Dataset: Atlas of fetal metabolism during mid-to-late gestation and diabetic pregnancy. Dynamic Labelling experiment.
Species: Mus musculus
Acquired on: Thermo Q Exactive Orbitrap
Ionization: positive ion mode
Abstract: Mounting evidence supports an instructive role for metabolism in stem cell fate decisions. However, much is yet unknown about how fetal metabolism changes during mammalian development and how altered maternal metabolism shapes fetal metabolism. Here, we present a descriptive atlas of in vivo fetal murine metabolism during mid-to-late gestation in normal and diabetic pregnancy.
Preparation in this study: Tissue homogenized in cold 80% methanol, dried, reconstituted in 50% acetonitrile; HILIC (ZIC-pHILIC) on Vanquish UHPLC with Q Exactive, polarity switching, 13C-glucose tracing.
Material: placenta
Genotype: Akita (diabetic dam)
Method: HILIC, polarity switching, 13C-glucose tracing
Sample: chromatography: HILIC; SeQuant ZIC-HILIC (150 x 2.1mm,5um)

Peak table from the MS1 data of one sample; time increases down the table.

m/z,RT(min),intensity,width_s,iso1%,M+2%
171.1007,13.48,3.9e3,150,-,-
213.6383,13.48,3.7e3,13,-,-
186.1848,13.48,3.5e3,43,-,-
133.1008,13.48,3.3e3,221,-,-
445.1175,13.48,3.0e3,17,-,-
182.1171,13.48,2.9e3,36,-,-
175.1121,13.53,6.1e4,23,-,-
112.0869,13.53,5.9e4,90,-,-
175.1085,13.53,4.1e4,30,-,-
179.0894,13.53,2.6e4,17,-,-
70.0649,13.53,1.8e4,23,-,-
175.1330,13.53,1.4e4,17,-,-
114.1024,13.53,1.3e4,30,-,-
241.0635,13.53,1.0e4,20,-,-
259.0742,13.53,9.9e3,16,-,-
278.9019,13.53,8.6e3,203,-,-
290.8827,13.53,6.3e3,93,-,-
180.0735,13.53,6.2e3,13,-,-
166.1069,13.53,5.6e3,100,-,-
180.9034,13.53,4.8e3,137,-,-
191.1635,13.53,4.1e3,226,-,-
200.1275,13.53,4.1e3,23,-,-
322.8652,13.53,3.6e3,30,-,-
123.9641,13.53,3.2e3,16,-,-
299.2566,13.53,2.6e3,23,-,-
219.0819,13.59,6.2e4,20,-,-
386.2049,13.59,5.4e4,20,13,-
219.1079,13.59,2.1e4,20,-,-
213.0739,13.59,1.0e4,17,-,-
250.8908,13.59,9.5e3,96,-,-
325.0454,13.59,8.7e3,13,-,-
235.0557,13.59,6.9e3,13,-,-
202.8850,13.59,5.2e3,40,-,-
154.0438,13.59,4.9e3,339,-,-
180.1012,13.59,4.6e3,113,-,-
314.1779,13.59,3.8e3,276,-,-
209.0591,13.59,3.7e3,40,-,-
185.1167,13.59,3.7e3,173,-,-
98.9843,13.59,3.2e3,53,-,-
168.9456,13.64,2.5e4,203,-,-
186.9113,13.64,1.8e4,113,-,-
253.0952,13.64,9.7e3,23,-,-
117.0738,13.64,6.9e3,26,-,-
184.9193,13.64,6.1e3,123,-,-
300.9272,13.64,5.4e3,110,-,-
131.1288,13.64,5.1e3,20,-,-
215.0760,13.64,4.9e3,260,-,-
80.0249,13.64,4.8e3,772,-,-
346.8796,13.64,3.5e3,20,-,-
97.0763,13.64,3.4e3,80,-,-
187.0957,13.64,3.3e3,36,-,-
234.9168,13.70,4.5e4,183,-,-
104.1025,13.70,3.5e4,30,-,-
344.8907,13.70,7.2e3,177,-,-
104.1007,13.70,6.6e3,33,-,-
356.8541,13.70,4.6e3,30,-,-
303.9019,13.70,4.4e3,170,-,-
357.9876,13.70,4.0e3,60,-,-
110.1045,13.70,3.2e3,93,-,-
463.1447,13.70,3.1e3,30,-,-
104.1034,13.75,6.3e4,30,-,-
274.9091,13.75,2.6e4,96,-,-
304.8982,13.75,1.4e4,230,-,-
104.1140,13.75,9.5e3,27,-,-
266.8957,13.75,5.7e3,56,-,-
124.9373,13.75,4.3e3,50,-,-
158.0956,13.75,3.6e3,40,-,-
178.9555,13.75,3.5e3,87,-,-
275.9425,13.75,3.0e3,36,-,-
340.8805,13.81,1.2e4,86,-,-
404.8568,13.81,7.4e3,60,-,-
202.9329,13.81,5.5e3,153,-,-
317.9954,13.81,5.5e3,53,-,-
182.0839,13.81,4.5e3,16,-,-
354.0341,13.81,4.2e3,40,-,-
171.1162,13.81,3.9e3,17,-,-
354.2085,13.81,3.8e3,27,-,-
103.0867,13.81,3.6e3,93,-,-
104.1100,13.86,5.0e4,27,-,-
104.1117,13.86,2.8e4,23,-,-
266.9135,13.86,1.0e4,213,-,-
104.1189,13.86,8.9e3,23,-,-
151.6251,13.86,8.2e3,26,-,-
362.0214,13.86,5.9e3,117,-,-
446.8432,13.86,4.5e3,40,-,-
299.2568,13.86,2.8e3,80,-,-
104.1013,13.92,1.1e4,30,-,-
104.0950,13.92,9.6e3,17,-,-
104.1175,13.92,5.9e3,23,-,-
326.8799,13.92,5.8e3,133,-,-
380.8721,13.92,5.2e3,80,-,-
265.9172,13.92,3.7e3,63,-,-
240.1698,13.92,3.0e3,23,-,-
388.2525,13.92,2.9e3,23,-,-
148.0599,13.92,2.8e3,20,-,-
366.8719,13.97,5.4e3,90,-,-
382.8446,13.97,3.8e3,20,-,-
364.8644,13.97,3.6e3,30,-,-
99.0806,13.97,3.1e3,30,-,-
392.2855,13.97,2.9e3,27,-,-
